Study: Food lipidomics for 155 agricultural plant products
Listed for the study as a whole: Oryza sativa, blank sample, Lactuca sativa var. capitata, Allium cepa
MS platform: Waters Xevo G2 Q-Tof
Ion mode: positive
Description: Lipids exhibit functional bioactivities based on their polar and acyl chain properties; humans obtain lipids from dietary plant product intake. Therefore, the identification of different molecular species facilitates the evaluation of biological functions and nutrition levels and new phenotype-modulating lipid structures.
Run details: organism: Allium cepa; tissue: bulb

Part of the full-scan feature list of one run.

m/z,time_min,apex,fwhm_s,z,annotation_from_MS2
845.604,5.13,1.5e3,8,-,
636.556,5.14,5.0e4,5,1,DG 36:3; C39H70O5 [M+NH4]+
565.566,5.14,9.2e3,5,1,
601.520,5.14,3.3e3,7,-,
339.288,5.14,2.1e3,4,-,
650.572,5.14,1.9e3,7,1,
620.532,5.14,1.7e3,4,-,
677.580,5.14,1.4e3,4,-,
657.488,5.15,1.8e3,6,-,
678.596,5.15,1.6e3,5,-,
598.543,5.15,1.2e3,5,1,
642.501,5.15,1.1e3,5,-,
623.623,5.15,1.1e3,6,1,
787.600,5.16,1.6e3,13,1,
678.605,5.16,1.2e3,6,-,
147.930,5.18,1.1e3,6,-,
759.567,5.19,1.4e3,8,-,
893.534,5.21,1.1e3,4,-,
782.569,5.22,1.3e3,2,-,
844.607,5.23,3.2e3,10,1,
846.697,5.23,1.0e3,3,-,
893.518,5.24,9.7e2,3,-,
844.683,5.25,9.1e3,4,1,
866.662,5.26,3.0e3,3,1,
782.566,5.26,1.5e3,3,1,
625.564,5.27,1.0e3,5,-,
188.959,5.27,9.9e2,23,-,
624.552,5.28,3.5e3,5,-,
391.284,5.29,1.7e3,12,-,
1018.734,5.29,1.3e3,4,-,
844.602,5.29,2.6e3,11,-,
1018.749,5.29,1.1e3,2,-,
846.711,5.29,1.0e3,3,-,
1023.686,5.30,1.5e3,2,1,
845.607,5.32,1.3e3,8,-,
782.554,5.32,9.7e2,2,-,
391.289,5.34,1.1e3,2,-,
147.933,5.35,1.2e3,20,-,
684.205,5.35,1.0e3,5,-,
391.280,5.36,1.2e3,4,-,
654.595,5.37,2.1e3,6,1,
626.570,5.37,1.7e3,5,1,
612.554,5.38,6.1e4,4,1,DG 34:1; C37H70O5 [M+NH4]+
595.527,5.38,7.6e3,4,1,
313.274,5.38,6.7e3,5,1,
617.509,5.38,5.8e3,6,1,
577.517,5.39,7.3e3,6,1,
339.289,5.39,5.8e3,4,1,
633.482,5.39,2.5e3,5,-,
653.586,5.40,2.2e3,4,-,
1212.034,5.40,2.1e3,5,1,
653.580,5.41,1.8e3,7,-,
826.675,5.42,1.9e3,6,1,
858.619,5.43,1.0e3,10,-,
844.585,5.44,1.3e3,4,-,
149.025,5.44,1.0e3,28,-,
1002.738,5.46,2.0e3,3,-,
638.571,5.47,1.8e4,5,1,DG 36:2; C39H72O5 [M+NH4]+
643.528,5.48,1.6e3,5,1,
621.544,5.48,1.1e3,4,-,
1003.756,5.49,1.3e3,7,1,
680.602,5.49,9.8e2,5,-,
149.932,5.51,1.1e3,27,-,
800.614,5.52,7.1e3,5,1,
844.604,5.55,1.9e3,5,-,
170.129,5.55,1.1e3,3,-,
846.617,5.57,1.7e3,6,-,
784.580,5.59,2.2e3,15,-,
641.627,5.59,3.3e3,5,1,
761.595,5.60,1.2e3,1,1,
391.284,5.60,2.0e3,14,-,
593.594,5.61,2.5e3,4,-,
640.622,5.61,8.9e3,4,-,
1025.713,5.61,1.1e3,3,-,
688.490,5.63,1.0e3,2,-,
828.664,5.64,2.3e3,2,1,
854.688,5.65,3.1e3,4,1,
682.633,5.65,2.6e3,4,1,
683.612,5.65,1.3e3,4,-,
842.669,5.65,1.1e3,3,-,
873.641,5.66,1.9e3,9,-,
652.627,5.66,9.7e2,3,-,
786.609,5.66,1.1e3,5,-,
391.284,5.67,1.7e3,11,-,
995.782,5.67,1.3e3,3,-,
855.682,5.68,9.8e2,2,-,
978.751,5.69,4.3e3,5,1,
683.602,5.69,1.2e3,2,-,
995.774,5.70,1.5e3,5,1,
844.594,5.70,1.3e3,2,1,
980.758,5.70,1.1e3,1,-,
782.565,5.70,1.0e3,9,1,
872.635,5.71,3.7e3,26,-,
758.568,5.72,1.6e3,7,-,
149.023,5.72,1.2e3,4,-,
1004.767,5.74,1.6e4,5,1,
872.717,5.74,3.2e3,4,1,
1062.821,5.74,1.4e3,4,1,
966.752,5.74,1.1e3,8,-,
816.652,5.74,1.1e3,7,-,
1026.754,5.75,2.8e3,6,1,
873.629,5.75,1.6e3,3,-,
1021.796,5.76,5.8e3,7,1,
842.678,5.76,3.8e3,7,1,
814.627,5.76,2.3e3,5,1,
1046.773,5.77,2.8e3,5,1,
815.636,5.79,1.3e3,6,1,
1052.727,5.80,1.1e3,5,1,
843.675,5.81,1.4e3,3,-,
761.594,5.82,1.1e3,3,-,
786.592,5.82,1.0e3,5,-,
784.590,5.82,1.8e3,1,-,
992.763,5.83,1.1e3,3,-,
802.631,5.84,2.8e3,6,1,
814.635,5.84,1.3e3,3,-,
873.643,5.84,1.7e3,6,-,
170.130,5.84,9.7e2,20,-,
654.638,5.85,3.0e3,4,1,
804.653,5.85,3.2e3,1,-,
517.295,5.85,3.9e3,4,-,
804.673,5.85,3.6e3,3,1,
684.646,5.85,1.9e3,4,-,
640.584,5.86,1.0e3,5,1,
830.681,5.87,2.0e3,9,1,
518.298,5.87,1.4e3,2,-,
519.295,5.88,4.2e3,4,1,
759.223,5.88,1.2e3,4,1,
784.596,5.88,9.8e2,3,-,
854.691,5.89,1.0e3,1,-,
391.284,5.89,1.5e3,8,-,
666.635,5.92,1.4e4,5,1,
760.577,5.92,1.6e3,20,1,
854.700,5.92,1.2e3,6,1,
782.560,5.92,1.0e3,5,-,
873.636,5.93,2.0e3,10,1,
862.665,5.93,1.6e3,7,1,
856.698,5.95,4.7e4,6,1,*OCC1OC(OC2CCC3(C)C(=CCC4C3CCC3(C)C(C(C)CCC(CC)C(C)C)CCC43)C2)C(O)C(O)C1O with * = one 18:2 acyl chain; C53H90O7 [M+NH4]+
397.383,5.95,2.2e3,5,1,
1002.743,5.95,1.7e3,6,1,
980.765,5.96,2.0e4,6,1,
997.791,5.96,6.3e3,6,1,
983.773,5.96,1.0e3,8,-,
575.496,5.96,1.0e3,7,-,
818.682,6.00,4.0e3,7,1,
1006.779,6.02,3.0e4,7,1,
828.643,6.02,1.6e4,6,1,PE 42:2; C47H90NO8P [M+H]+
1023.807,6.02,1.2e4,7,1,
601.516,6.02,1.7e3,5,1,
1064.832,6.04,1.5e3,7,1,
968.764,6.04,1.1e3,8,1,
1049.770,6.06,1.5e3,5,1,
1053.748,6.06,1.1e3,5,-,
1030.785,6.06,9.8e2,9,-,
1028.772,6.07,3.1e3,9,1,
726.705,6.09,2.0e3,7,1,
1048.782,6.09,1.7e3,5,-,
668.652,6.10,2.8e4,5,1,
690.634,6.10,1.2e3,4,-,
871.571,6.11,2.9e3,8,1,
726.712,6.11,1.8e3,5,1,
844.688,6.14,2.5e3,7,1,
872.563,6.14,1.0e3,8,-,
994.783,6.15,1.5e3,6,-,
832.701,6.16,5.0e4,5,1,Sitoindoside I; C51H90O7 [M+NH4]+
397.382,6.16,6.7e3,5,1,
401.290,6.16,2.8e3,6,-,
838.656,6.16,2.1e3,8,1,
956.766,6.16,1.8e3,6,-,
680.653,6.16,1.3e3,3,-,
1032.804,6.16,1.0e3,6,-,
837.658,6.17,3.5e3,7,1,
872.648,6.17,1.6e3,10,-,
1196.879,6.17,1.2e3,4,-,
874.642,6.17,1.1e3,7,1,
982.784,6.24,1.8e4,7,1,
999.806,6.24,5.7e3,7,1,
577.515,6.24,1.4e3,7,1,
1004.761,6.25,2.0e3,5,1,
863.668,6.25,1.5e3,6,-,
870.691,6.25,1.4e3,13,-,
577.523,6.25,1.2e3,6,-,
858.716,6.27,2.6e4,5,1,C53H96NO7+
1008.800,6.30,1.5e4,6,1,
1025.828,6.30,5.9e3,6,1,
842.662,6.30,1.0e3,6,1,
1009.801,6.31,9.4e3,7,1,
429.372,6.31,1.7e3,6,1,
784.586,6.31,1.2e3,9,-,
702.641,6.32,1.6e3,4,1,
685.608,6.32,1.3e3,6,-,
830.662,6.34,5.8e3,6,1,
682.669,6.35,2.6e3,5,1,
1030.783,6.35,2.1e3,6,-,
872.639,6.35,1.4e3,3,-,
1172.877,6.35,1.0e3,3,-,
832.238,6.39,1.6e3,4,1,
1026.845,6.39,9.9e2,2,-,
694.668,6.40,3.1e3,5,-,
1034.814,6.40,2.5e3,7,1,
695.670,6.41,1.8e3,3,-,
188.960,6.42,1.3e3,6,-,
391.289,6.43,1.4e3,2,-,
632.562,6.44,2.3e3,5,1,
391.284,6.45,1.9e3,29,-,
857.689,6.49,1.2e3,4,-,
149.025,6.50,9.9e2,8,-,
694.637,6.52,1.3e3,4,1,
856.679,6.53,2.9e3,5,-,
589.520,6.55,3.3e3,4,-,
170.130,6.56,1.0e3,19,-,
590.519,6.57,1.3e3,4,-,
856.691,6.58,1.1e3,1,-,
872.705,6.58,1.2e3,4,-,
696.685,6.59,6.8e3,4,1,
149.025,6.64,1.0e3,9,-,
872.703,6.67,1.5e3,5,-,
1036.824,6.67,1.3e3,3,1,
1036.834,6.69,1.3e3,3,-,
872.728,6.72,1.2e3,2,-,
190.960,6.75,1.0e3,1,-,
1062.875,6.78,1.0e3,3,-,
1062.845,6.79,1.6e3,5,-,
858.699,6.82,1.6e3,4,1,
906.255,6.84,1.2e3,1,1,
906.261,6.86,1.2e3,3,1,
147.932,6.88,1.1e3,6,-,
149.932,6.90,1.2e3,11,-,
391.284,6.93,1.8e3,15,-,
722.670,7.00,2.0e3,4,1,
722.663,7.01,2.1e3,5,-,
147.931,7.02,1.1e3,8,-,
391.278,7.12,1.5e3,2,-,
149.023,7.14,9.8e2,18,-,
1064.866,7.15,2.6e3,4,1,
882.731,7.24,2.7e3,3,1,
170.128,7.25,1.1e3,11,-,
980.277,7.28,1.1e3,3,-,
1090.881,7.29,4.6e3,6,-,
1108.915,7.29,1.3e3,4,-,
724.676,7.30,1.2e3,4,1,
982.267,7.30,1.0e3,4,-,
1091.883,7.31,2.8e3,4,1,
1107.904,7.31,1.7e3,4,-,
147.930,7.31,1.4e3,12,-,
149.023,7.36,1.2e3,5,-,
391.280,7.38,1.8e3,7,-,
147.929,7.40,9.7e2,2,-,
892.739,7.41,8.7e3,3,1,
1066.902,7.41,1.1e3,3,-,
934.776,7.42,1.2e3,3,-,
391.283,7.43,1.7e3,4,-,
1066.883,7.43,1.2e3,5,-,
933.764,7.43,1.5e3,3,-,
1066.874,7.45,1.0e3,3,-,
880.740,7.52,2.5e3,4,1,
391.284,7.52,1.6e3,9,-,
921.750,7.52,1.2e3,1,1,
1109.920,7.52,4.7e3,5,1,
1114.878,7.52,1.9e3,2,-,
916.795,7.52,1.6e3,6,1,
1092.891,7.53,1.1e4,5,1,
1111.921,7.55,1.2e3,5,1,
1114.867,7.56,1.4e3,4,1,
630.581,7.57,3.3e3,4,-,
149.025,7.58,1.1e3,15,-,
631.569,7.59,1.0e3,1,-,
869.740,7.60,2.1e3,6,1,
1109.932,7.61,1.1e3,2,-,
868.735,7.62,3.1e3,8,-,
149.933,7.63,1.0e3,4,-,
190.961,7.63,1.0e3,5,-,
869.750,7.64,1.5e3,4,-,
1118.907,7.67,1.4e3,8,1,
894.752,7.68,5.4e4,4,1,
935.779,7.68,6.0e3,5,1,
915.681,7.68,1.3e3,3,-,
1010.823,7.68,1.1e3,4,-,
899.710,7.69,2.3e3,4,1,
1010.848,7.69,1.0e3,6,1,
856.739,7.73,3.2e3,5,-,
857.722,7.74,1.4e3,5,-,
1094.910,7.76,2.9e3,7,1,
923.775,7.76,2.4e3,6,1,
880.716,7.78,1.3e4,5,1,
882.746,7.78,1.1e4,5,1,
921.738,7.78,2.7e3,4,-,
922.748,7.78,2.6e3,5,-,
1095.938,7.78,1.5e3,4,-,
863.681,7.78,1.3e3,5,-,
1111.947,7.78,1.3e3,5,-,
197.081,7.78,1.1e3,5,-,
1111.933,7.79,1.4e3,5,-,
971.589,7.80,1.8e3,5,-,
969.586,7.80,1.7e3,4,-,
844.738,7.81,3.1e3,4,1,
924.770,7.81,1.0e3,3,-,
391.283,7.82,1.3e3,9,-,
885.769,7.82,1.2e3,2,-,
170.131,7.82,1.1e3,30,-,
1111.939,7.83,1.4e3,1,-,
768.664,7.84,1.1e3,3,1,
766.646,7.84,6.3e3,5,1,
855.515,7.84,1.5e3,5,1,
857.518,7.85,1.9e3,3,1,
391.285,7.85,1.5e3,5,1,
1121.919,7.89,2.6e3,8,1,
911.781,7.90,4.5e3,5,1,
1120.922,7.90,3.7e3,8,1,
870.753,7.92,3.6e4,6,1,C55H100NO6+
1137.953,7.92,1.4e3,6,1,
896.767,7.96,1.2e5,6,1,TG 54:6; C57H98O6 [M+NH4]+
937.793,7.96,1.0e4,7,1,
1012.854,7.96,2.3e3,6,1,
944.826,7.96,2.0e3,4,1,
966.808,7.96,1.5e3,5,1,
910.785,7.96,1.2e3,6,-,
1026.872,7.96,1.1e3,6,1,
901.724,7.97,4.5e3,6,1,
917.695,7.97,1.6e3,7,1,
910.772,7.97,1.3e3,9,-,
900.794,7.99,1.3e3,9,-,
900.782,8.00,1.2e3,9,-,
858.752,8.02,8.9e3,7,1,
658.616,8.05,1.3e3,4,-,
820.737,8.06,1.9e3,6,-,
884.769,8.07,1.8e4,5,1,
925.796,8.07,2.4e3,6,-,
889.730,8.07,1.1e3,5,-,
926.799,8.08,2.4e3,6,-,
927.816,8.08,1.1e3,4,-,
890.727,8.08,1.0e3,4,-,
147.933,8.09,1.5e3,24,-,
846.753,8.11,7.5e3,6,1,
682.648,8.12,1.1e3,4,1,
808.746,8.14,1.1e3,5,1,
1122.942,8.17,1.2e3,9,1,
913.795,8.19,1.1e4,7,1,
893.700,8.19,1.8e3,7,1,
943.815,8.19,1.2e3,9,-,
886.799,8.19,1.2e3,6,-,
989.835,8.19,1.1e3,6,-,
170.130,8.19,1.0e3,21,-,
872.767,8.21,1.2e5,6,1,
877.726,8.21,4.8e3,5,1,
989.857,8.21,1.3e3,6,1,
942.808,8.24,1.5e3,5,-,
912.791,8.24,1.2e3,9,-,
898.783,8.27,1.2e5,6,1,TG 54:5; C57H100O6 [M+NH4]+
939.812,8.27,1.0e4,6,1,
903.742,8.27,3.8e3,6,1,
834.753,8.27,2.1e3,5,1,
919.711,8.27,1.9e3,6,1,
1014.867,8.27,1.3e3,5,-,
968.815,8.27,1.0e3,4,-,
1028.893,8.28,9.7e2,8,-,
860.768,8.32,1.0e4,6,1,C54H102NO6+
925.814,8.36,1.6e3,4,-,
822.757,8.36,2.7e3,5,1,
924.799,8.36,2.2e3,6,-,
927.812,8.38,2.2e3,5,1,
149.932,8.38,1.2e3,32,-,
886.784,8.39,1.5e4,5,1,C56H104NO6+
848.769,8.46,3.0e4,5,1,TG 50:2; C53H98O6 [M+NH4]+
889.797,8.46,4.2e3,6,1,
853.728,8.46,1.8e3,6,1,
851.773,8.47,1.4e3,6,-,
880.758,8.50,1.6e3,8,-,
879.743,8.51,4.2e3,8,-,
895.716,8.51,1.6e3,7,-,
991.882,8.51,1.1e3,4,-,
874.784,8.53,1.1e5,5,1,TG 52:3; C55H100O6 [M+NH4]+
915.810,8.53,9.5e3,7,1,
945.832,8.53,1.1e3,3,-,
1004.883,8.53,9.7e2,7,-,
881.747,8.54,9.7e2,7,1,
900.801,8.58,5.9e4,6,1,
905.757,8.58,2.5e3,4,-,
906.773,8.58,1.7e3,7,1,
941.823,8.60,6.5e3,7,1,
836.768,8.60,1.9e3,6,-,
862.784,8.66,4.9e3,6,1,
941.838,8.67,2.1e3,2,-,
928.829,8.67,1.2e3,10,-,
926.816,8.67,5.7e3,6,-,
928.810,8.67,1.6e3,4,1,
904.806,8.68,1.2e3,4,-,
927.818,8.69,3.4e3,5,-,
863.796,8.70,2.4e3,2,-,
147.932,8.70,1.3e3,4,-,
890.802,8.70,1.1e3,6,-,
188.960,8.71,1.3e3,2,-,
889.801,8.72,3.6e3,6,-,
901.792,8.72,1.1e3,2,-,
929.827,8.72,1.2e3,4,-,
824.760,8.72,1.2e3,2,-,
888.801,8.73,5.6e3,5,-,
149.025,8.74,9.9e2,30,-,
824.769,8.74,1.9e3,5,1,
170.129,8.75,1.3e3,6,-,
391.279,8.76,1.4e3,2,-,
